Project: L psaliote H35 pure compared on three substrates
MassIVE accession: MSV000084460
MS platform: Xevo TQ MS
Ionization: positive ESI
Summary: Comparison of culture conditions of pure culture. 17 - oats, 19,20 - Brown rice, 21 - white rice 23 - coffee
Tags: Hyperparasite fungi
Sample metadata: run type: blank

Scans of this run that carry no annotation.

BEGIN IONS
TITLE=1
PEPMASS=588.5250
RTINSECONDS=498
306.2779 100
307.2794 20
308.2939 58
309.2932 12
324.2905 29
325.2932 7
326.3068 23
327.3101 7
END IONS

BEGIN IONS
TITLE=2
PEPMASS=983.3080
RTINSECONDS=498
147.0654 3
149.0445 2
166.0323 3
207.0317 4
221.0883 4
223.0602 4
224.0585 3
225.0461 3
267.0013 29
267.9992 3
281.0529 34
282.0552 11
282.2474 4
283.0469 7
341.0145 41
342.0201 18
343.0139 10
355.0707 100
356.0694 25
357.0686 13
358.0747 6
360.0568 2
371.1009 12
373.1031 3
401.9728 3
415.0392 2
416.0358 5
429.0726 10
429.0932 19
430.0746 4
431.0895 6
445.1217 3
446.1211 4
503.1090 5
600.3623 3
742.5353 3
END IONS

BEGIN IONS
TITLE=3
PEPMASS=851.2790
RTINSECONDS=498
73.0470 4
207.0328 9
221.0854 5
223.0634 7
224.0626 2
266.9980 21
268.0002 6
268.9901 4
281.0509 32
282.0541 8
283.0490 5
341.0180 39
342.0190 12
343.0143 8
355.0699 100
356.0692 34
357.0682 25
358.0664 4
371.1017 9
372.1001 4
373.0973 2
415.0363 3
429.0874 19
430.0886 10
431.0862 6
445.1167 2
END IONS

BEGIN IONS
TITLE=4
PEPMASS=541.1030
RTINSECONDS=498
281.0474 25
282.0499 27
283.0463 100
283.0593 35
284.0475 66
285.0415 41
285.0597 23
417.0390 18
419.0321 40
END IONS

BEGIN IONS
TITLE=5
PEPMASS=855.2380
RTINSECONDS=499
74.0446 6
208.0340 5
209.0288 7
225.0507 6
267.0016 21
268.9851 8
268.9978 14
269.9964 12
281.0511 22
282.0526 14
283.0432 21
285.0462 18
286.0154 6
341.0152 26
342.0137 22
343.0183 36
344.0221 33
345.0117 13
345.9846 6
355.0598 15
355.0738 23
356.0693 58
357.0686 100
358.0678 49
359.0704 30
372.0941 6
373.0971 6
374.0929 8
375.0856 6
408.1190 7
430.0878 7
431.0820 12
432.0856 17
433.0695 11
433.0994 8
448.1280 5
END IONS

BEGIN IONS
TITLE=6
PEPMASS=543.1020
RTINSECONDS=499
285.0456 73
286.0415 42
541.1258 100
END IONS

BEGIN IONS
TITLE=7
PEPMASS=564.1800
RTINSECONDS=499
62.0614 6
98.0585 2
123.1164 3
147.0659 3
224.1992 2
264.2759 4
265.2810 2
282.2845 4
306.2792 100
307.2837 77
308.2786 10
308.3030 3
324.2907 39
325.2910 26
326.2948 5
341.0260 2
441.7975 3
460.9578 3
476.0276 4
509.4074 2
525.5161 2
545.4023 3
549.3815 3
562.5228 4
END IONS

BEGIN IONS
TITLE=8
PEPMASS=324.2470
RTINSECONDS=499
202.8580 2
215.8890 7
217.8800 3
243.8809 8
250.9808 2
265.0195 2
266.0190 8
266.9995 16
267.0204 3
268.0017 2
268.9789 4
281.0499 19
282.0517 100
283.0492 85
284.0450 13
285.0486 3
285.0976 3
300.0618 2
301.0524 3
301.0674 2
302.0546 2
308.2933 3
END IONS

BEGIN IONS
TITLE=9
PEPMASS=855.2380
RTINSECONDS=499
73.0453 9
194.9821 8
207.0361 10
209.0320 15
222.0937 8
266.9980 10
268.9916 19
269.0050 8
270.0068 9
270.9826 8
282.0526 23
283.0515 36
284.0507 11
291.8767 6
328.9697 7
341.0107 16
341.0256 7
342.0170 25
343.0128 30
344.0090 9
344.0230 11
345.0107 17
355.0717 52
355.0909 11
356.0749 37
357.0684 100
358.0670 60
359.0672 35
359.0906 7
360.0736 9
363.0359 9
417.0389 7
429.0946 9
431.0717 12
431.0881 16
432.0801 13
END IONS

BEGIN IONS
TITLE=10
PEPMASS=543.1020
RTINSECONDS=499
283.0546 80
285.0432 67
541.1061 100
END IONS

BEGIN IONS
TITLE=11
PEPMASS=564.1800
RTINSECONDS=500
62.0608 2
246.2259 2
264.2696 3
282.2720 3
285.2470 2
306.2786 100
307.2796 75
308.2671 4
308.2869 8
324.2759 6
324.2898 26
325.2901 19
326.2960 4
415.0410 3
441.8022 4
460.9589 7
462.9448 3
475.0027 5
477.0023 3
521.0536 2
END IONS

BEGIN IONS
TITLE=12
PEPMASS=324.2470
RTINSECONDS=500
212.1649 3
215.8881 7
243.8866 7
244.8822 2
245.8814 2
265.0202 3
266.0147 4
266.9988 15
267.9882 3
268.0023 4
268.9810 5
281.0520 11
282.0517 100
283.0500 73
284.0500 17
285.0437 5
285.0989 4
300.0591 3
301.0504 2
306.2773 3
307.2667 3
END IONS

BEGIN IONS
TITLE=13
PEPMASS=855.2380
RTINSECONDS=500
73.0515 7
207.0381 10
210.0070 7
222.0871 6
224.0850 7
225.0668 7
267.0037 6
267.9977 11
268.9944 30
270.9924 8
282.0403 28
283.0439 17
298.0782 7
301.2309 7
317.2184 8
341.0085 7
342.0114 18
342.0247 15
343.0072 14
343.0201 40
344.0153 12
345.0162 11
355.0716 38
356.0699 55
357.0663 100
358.0660 37
359.0669 26
417.0404 8
418.0333 6
430.0919 9
431.0889 19
432.0802 7
435.0633 6
531.1284 8
574.1517 11
791.5870 9
END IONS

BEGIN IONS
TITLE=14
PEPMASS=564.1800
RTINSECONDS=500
79.0569 3
133.1050 2
149.0480 6
189.1695 3
257.2339 3
263.2404 3
265.2597 2
281.1887 2
282.2747 4
283.2590 4
284.2750 3
293.2864 2
297.9969 2
306.2773 64
307.2815 100
308.2883 10
324.2827 20
324.2998 5
325.2883 22
326.2909 3
327.2116 4
363.4310 2
460.9511 4
474.9958 4
546.5250 2
END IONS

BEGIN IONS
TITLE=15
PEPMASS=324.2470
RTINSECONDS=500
215.8836 3
215.8932 5
217.8848 3
243.8839 11
244.8812 3
265.0213 3
266.0202 5
266.9906 9
267.0043 12
267.9982 6
268.9758 8
281.0514 17
282.0513 100
283.0500 82
284.0449 12
284.0593 6
285.0488 5
285.1007 8
300.0680 3
301.0602 2
307.2597 2
309.2762 4
END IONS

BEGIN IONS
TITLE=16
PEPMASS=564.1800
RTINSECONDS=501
81.0695 2
88.0423 3
96.0941 2
105.0700 3
147.0682 4
149.0502 3
217.2057 3
264.2682 9
265.2664 2
282.2664 3
284.2748 4
285.1004 4
299.2455 5
304.6822 4
306.2788 100
307.2845 81
308.2848 4
324.2873 33
325.2896 22
326.2993 8
326.9975 3
460.9373 9
460.9667 5
475.0025 3
476.0016 2
477.0060 6
486.2735 2
546.5112 3
547.5376 3
END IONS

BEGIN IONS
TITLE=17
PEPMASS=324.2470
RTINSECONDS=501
133.1055 2
202.8572 3
215.8920 4
243.8746 3
243.8861 3
245.8813 3
266.0170 4
266.9959 7
267.0150 7
267.9983 3
268.9755 5
269.9808 2
281.0533 11
282.0509 100
283.0491 85
284.0486 17
285.0453 8
285.1015 6
300.0593 4
301.0633 3
307.2676 4
END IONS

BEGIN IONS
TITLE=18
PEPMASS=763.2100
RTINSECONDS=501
73.0473 8
184.0701 10
207.0305 26
208.0312 6
209.0300 8
223.0658 18
224.0635 9
225.0423 7
225.0662 5
266.9989 28
267.9985 14
268.0150 3
268.9973 18
269.9977 3
281.0508 46
282.0513 30
283.0489 40
284.0520 6
300.0757 3
341.0102 10
341.0257 4
342.0178 11
343.0168 8
355.0684 94
356.0703 76
357.0694 100
358.0684 26
359.0479 4
359.0673 13
371.1043 8
372.0964 7
373.1005 10
429.0844 7
430.0886 12
431.0836 17
432.0859 6
END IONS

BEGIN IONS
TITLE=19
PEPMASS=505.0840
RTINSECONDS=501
73.0465 6
147.0659 41
148.0648 11
149.0465 29
149.0639 6
150.0487 10
221.0850 9
222.0791 5
222.0923 5
281.0503 100
282.0415 32
282.0544 91
283.0464 65
283.0593 25
284.0510 16
326.9644 26
327.9625 33
328.9641 20
329.9594 6
329.9809 4
334.0817 4
341.0141 13
342.0229 20
400.9807 45
401.9844 25
402.9808 11
403.9858 4
415.0368 22
416.0377 30
417.0306 35
417.0462 15
418.0184 7
418.0379 9
434.0453 3
489.0584 10
490.0443 8
END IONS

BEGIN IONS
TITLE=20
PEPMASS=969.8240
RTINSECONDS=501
281.0371 28
281.0521 32
341.0191 74
353.2600 48
353.2740 29
355.0693 27
400.9861 26
608.9835 69
631.4962 24
639.5041 39
641.4986 48
673.5374 82
674.5447 100
676.4011 63
713.4837 36
967.7299 24
967.7683 79
END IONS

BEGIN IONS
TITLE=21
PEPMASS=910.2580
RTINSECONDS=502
207.0271 10
221.0840 23
267.0028 11
281.0446 34
281.0578 26
282.0354 8
341.0164 52
342.0087 10
342.0285 10
342.9934 10
355.0668 100
356.0692 40
356.0860 13
371.0956 9
400.9786 17
401.9738 9
415.0266 8
415.0407 23
416.0392 9
429.0752 11
429.0929 17
430.0928 14
460.9481 11
476.0029 10
489.0607 19
490.0592 18
492.0576 8
564.0495 9
565.0598 8
565.0845 9
602.4006 7
614.4755 6
631.4923 7
637.0754 13
908.6885 7
908.7279 11
END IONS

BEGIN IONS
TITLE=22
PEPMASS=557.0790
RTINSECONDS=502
109.1062 58
167.1054 28
176.0902 38
182.1051 84
209.1196 78
229.1580 100
254.2004 35
272.1281 47
313.1467 18
326.9665 42
371.2122 43
374.1914 66
442.3761 39
458.4456 31
463.9542 18
482.3973 30
517.9862 78
519.1091 56
521.4419 45
539.5189 43
END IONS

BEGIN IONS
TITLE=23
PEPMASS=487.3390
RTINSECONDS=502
160.0748 8
165.0832 6
193.1535 6
223.0630 8
225.0420 4
247.2345 6
261.2174 4
285.0304 4
288.0411 3
319.0213 3
326.9653 7
330.1541 5
341.0090 6
400.9844 100
401.9870 49
402.9788 13
447.2780 3
474.9987 7
475.0181 5
END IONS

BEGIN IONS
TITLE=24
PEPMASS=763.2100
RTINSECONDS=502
73.0488 4
184.0709 10
207.0231 5
207.0348 17
208.0307 6
209.0278 10
223.0635 18
224.0651 6
225.0597 5
266.9971 22
267.9996 14
269.0031 9
269.9963 4
270.9984 3
281.0495 42
282.0526 25
283.0485 22
284.0470 7
341.0182 13
342.0043 3
342.0249 4
343.0057 4
343.0251 4
355.0689 88
356.0685 60
357.0663 100
358.0687 32
359.0739 14
371.0982 6
372.1006 7
373.0984 11
429.0884 9
430.0854 8
431.0862 17
432.0858 4
434.0913 3
END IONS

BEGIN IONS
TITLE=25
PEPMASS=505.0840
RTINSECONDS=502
73.0474 17
105.0746 9
147.0664 32
147.0789 6
148.0691 4
149.0472 36
150.0487 5
221.0832 15
281.0505 83
282.0506 99
283.0308 7
283.0495 55
284.0536 9
300.0470 5
326.9676 23
327.9676 14
328.9629 28
329.9560 5
341.0038 5
342.0120 21
343.0209 9
352.2526 4
400.9858 100
401.0179 5
401.9870 37
402.9782 13
415.0358 31
416.0396 47
417.0327 34
418.0283 8
419.0351 5
463.9459 6
489.0504 20
489.2019 4
490.0561 11
505.0892 9
END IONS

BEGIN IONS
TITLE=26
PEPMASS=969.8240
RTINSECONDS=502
272.2637 30
281.0500 35
341.0140 47
351.2468 30
353.2752 58
355.0711 28
356.0721 31
357.0644 22
358.0739 30
560.2976 22
615.4944 100
618.5314 51
631.4935 22
639.4788 77
655.4885 36
673.5203 56
673.5486 44
674.5458 25
688.5179 23
713.5062 35
909.7087 23
937.7913 33
967.7266 45
END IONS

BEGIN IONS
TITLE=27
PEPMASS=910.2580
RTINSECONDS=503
207.0340 23
221.0892 19
223.0658 8
266.9980 27
281.0503 81
282.0501 8
341.0097 38
341.0291 15
342.0077 8
355.0701 100
356.0698 52
357.0645 20
358.0695 8
400.9872 43
401.9867 10
402.9796 9
415.0323 22
416.0419 13
417.0269 8
429.0792 15
429.1017 11
431.0865 10
460.9466 23
474.9884 15
475.0190 10
476.0080 11
489.0513 44
489.0775 11
549.0259 8
550.0234 8
563.0778 12
564.0746 10
620.5235 10
632.5163 11
712.1182 7
908.7194 11
END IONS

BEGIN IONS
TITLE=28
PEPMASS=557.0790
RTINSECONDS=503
89.0623 19
111.1104 22
115.0559 29
131.0952 30
133.0879 43
151.1483 16
165.1331 20
222.0822 13
284.8538 16
299.2722 26
305.0938 15
311.2993 40
327.2153 13
357.2843 32
369.3308 24
371.2246 21
392.9091 18
416.0649 45
436.1598 100
441.3479 35
460.3448 21
476.1445 67
517.4821 48
519.2264 29
519.3629 53
519.4197 13
521.4479 61
538.4621 32
538.5287 18
539.4551 66
555.4567 30
END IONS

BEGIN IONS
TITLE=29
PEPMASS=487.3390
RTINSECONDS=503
145.1018 2
223.0274 2
271.0085 3
281.0604 2
316.7935 8
326.9536 2
328.0005 6
341.0198 3
342.0028 4
354.0418 2
366.7682 3
370.9425 10
372.9461 3
400.9861 100
401.9810 14
402.0020 4
402.9827 14
429.0761 2
430.0048 4
443.8453 6
454.2949 3
454.3183 4
473.0212 3
END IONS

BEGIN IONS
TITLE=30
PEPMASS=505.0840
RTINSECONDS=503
73.0469 5
147.0663 14
148.0684 5
149.0441 5
150.0460 7
151.0472 5
221.0882 9
226.0415 5
266.0233 4
281.0507 36
282.0506 73
283.0511 38
284.0442 8
284.0607 4
285.0473 5
326.9556 9
326.9701 10
326.9941 6
327.9633 6
328.9611 18
328.9796 5
341.0154 8
342.0170 4
365.8194 5
400.9864 100
401.9807 28
402.0041 5
402.9908 9
415.0367 33
416.0237 4
416.0392 17
417.0232 7
417.0355 14
418.0305 6
419.0287 5
490.0469 11
END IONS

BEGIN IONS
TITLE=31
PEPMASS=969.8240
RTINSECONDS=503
208.0275 24
250.0728 26
281.0574 27
313.2674 24
341.0237 26
353.2798 34
355.0681 52
535.2988 23
580.2766 21
599.4380 20
620.5397 36
624.5092 49
639.5013 22
668.9570 23
671.4694 19
672.5129 35
673.5316 100
674.5323 36
686.4984 20
688.5351 51
698.0650 20
785.5902 21
869.6029 23
909.7326 34
967.7408 45
967.7858 26
END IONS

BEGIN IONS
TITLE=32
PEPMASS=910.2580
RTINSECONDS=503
73.0483 8
147.0637 9
207.0282 7
221.0809 9
223.0676 10
237.0791 6
266.9989 23
281.0446 46
281.0567 16
282.0592 5
283.0425 9
341.0144 45
342.0170 9
355.0685 100
356.0732 17
357.0661 18
372.0979 6
400.9726 10
400.9930 7
401.9803 14
415.0402 28
429.0801 28
429.0988 18
431.0966 8
432.0739 7
474.9956 24
476.0130 7
489.0529 27
490.0494 9
549.0252 6
563.0783 17
565.0593 9
599.5099 7
613.4876 9
653.4952 6
908.7133 9
END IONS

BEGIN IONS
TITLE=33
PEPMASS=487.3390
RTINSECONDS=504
135.1231 10
147.0656 4
149.0441 14
177.0659 4
233.2047 4
289.2157 3
339.2689 3
341.0244 3
342.0157 3
356.2998 4
360.8035 7
373.1046 3
399.0092 2
400.9844 100
401.9854 66
402.9863 24
403.0115 3
415.0338 6
419.9995 9
445.0375 2
449.3164 5
458.9685 5
475.0114 6
END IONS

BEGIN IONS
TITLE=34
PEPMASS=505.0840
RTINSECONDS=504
73.0452 7
73.0508 16
147.0657 41
148.0644 9
149.0483 8
149.0650 8
149.1378 10
221.0762 7
221.0906 6
222.0865 8
239.1518 5
281.0495 76
282.0512 100
283.0388 15
283.0522 17
284.0334 5
284.0529 14
285.0386 6
299.0559 7
326.9646 31
327.9626 34
328.9608 30
341.0152 19
342.0164 17
343.0184 29
400.9856 86
401.9858 46
402.9863 13
415.0365 33
415.0508 12
416.0378 59
417.0228 9
417.0386 20
489.0553 35
490.0503 16
505.0824 5
END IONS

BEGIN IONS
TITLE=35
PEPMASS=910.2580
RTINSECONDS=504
73.0458 10
95.0862 11
147.1204 9
207.0299 8
223.0664 22
224.0625 11
266.9995 24
281.0507 50
282.0488 16
283.0469 12
341.0185 36
342.0196 14
355.0712 100
356.0699 29
357.0699 33
400.9823 38
402.9795 13
415.0320 31
416.0325 13
429.0887 27
431.0892 18
475.0017 30
476.0079 15
489.0490 24
489.0699 9
491.0435 8
549.0293 9
563.0840 7
564.0811 10
565.0740 8
599.5025 17
601.5229 7
615.4892 17
637.1001 8
654.4806 8
791.6085 10
END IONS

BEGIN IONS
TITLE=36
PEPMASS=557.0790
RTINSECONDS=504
133.0822 100
133.0899 39
149.1292 18
159.1209 20
173.0791 15
178.1161 19
240.2704 10
261.2560 26
271.2021 20
276.2730 18
279.0990 10
283.2346 27
292.2336 37
311.2988 39
327.1944 43
328.9632 10
341.0323 15
341.7861 24
342.0094 10
369.3089 20
385.2408 37
401.3439 20
401.9692 10
429.0907 15
441.1815 20
471.3003 11
499.3456 12
508.7611 40
517.4675 14
519.3177 33
521.4377 14
528.3042 10
538.5124 15
538.5745 11
538.9781 19
END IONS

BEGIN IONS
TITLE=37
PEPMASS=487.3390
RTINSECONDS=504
128.1471 3
147.0716 7
148.0660 4
175.0839 3
239.1717 3
270.9726 3
304.1960 7
318.7952 4
326.9689 6
326.9897 6
336.0604 2
341.0125 3
359.7846 5
384.9574 4
400.9879 100
401.1306 3
401.9766 32
401.9936 11
402.9733 12
402.9995 6
404.2126 2
431.3501 2
450.1969 3
473.1152 2
474.9995 18
481.3606 3
END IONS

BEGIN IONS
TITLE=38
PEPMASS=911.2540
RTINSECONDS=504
207.0289 15
221.0845 30
222.0839 9
223.0596 11
266.9997 20
281.0508 57
282.0505 25
287.0058 10
326.9729 12
341.0149 49
342.0136 22
343.0187 9
355.0686 100
357.0680 22
400.9861 33
401.9863 13
415.0328 25
416.0524 10
417.0294 14
429.0929 21
430.0972 10
431.0767 12
475.0000 34
476.0045 16
489.0532 16
490.0608 14
505.0829 10
563.0882 12
564.0726 9
579.4640 13
603.5391 15
613.4617 9
615.4909 20
629.4767 16
770.6002 12
909.7042 45
END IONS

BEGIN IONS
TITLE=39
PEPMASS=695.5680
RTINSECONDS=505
119.0907 6
193.1022 5
207.0341 50
207.1139 8
208.0290 8
209.0125 12
213.0871 5
221.1019 8
225.0405 5
235.1124 9
239.1497 5
249.1290 9
249.1602 5
250.1615 6
277.1503 5
277.1613 13
281.0535 8
281.1858 4
291.1330 8
295.1667 8
309.1872 14
341.0215 9
342.0239 4
343.0136 4
355.0609 12
355.0731 34
356.0809 9
417.3277 5
429.0830 8
597.3653 5
620.5123 5
626.3077 9
645.5078 9
677.5441 16
678.5592 6
695.5621 100
END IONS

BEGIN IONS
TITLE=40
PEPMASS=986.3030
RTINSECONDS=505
73.0440 17
207.0232 12
207.0322 9
209.0240 10
221.0854 7
223.0699 12
266.9977 47
267.9938 20
268.9968 11
269.9996 11
281.0500 79
282.0493 46
283.0437 32
341.0174 54
342.0175 36
342.0313 16
343.0148 39
344.0187 26
345.0176 8
355.0662 100
356.0683 79
356.2457 7
357.0697 50
358.0629 35
358.0822 7
359.0717 13
374.0967 9
402.9767 7
415.0402 13
429.0890 26
430.0881 52
431.0865 30
432.0865 18
475.0159 15
489.0402 8
984.7206 11
END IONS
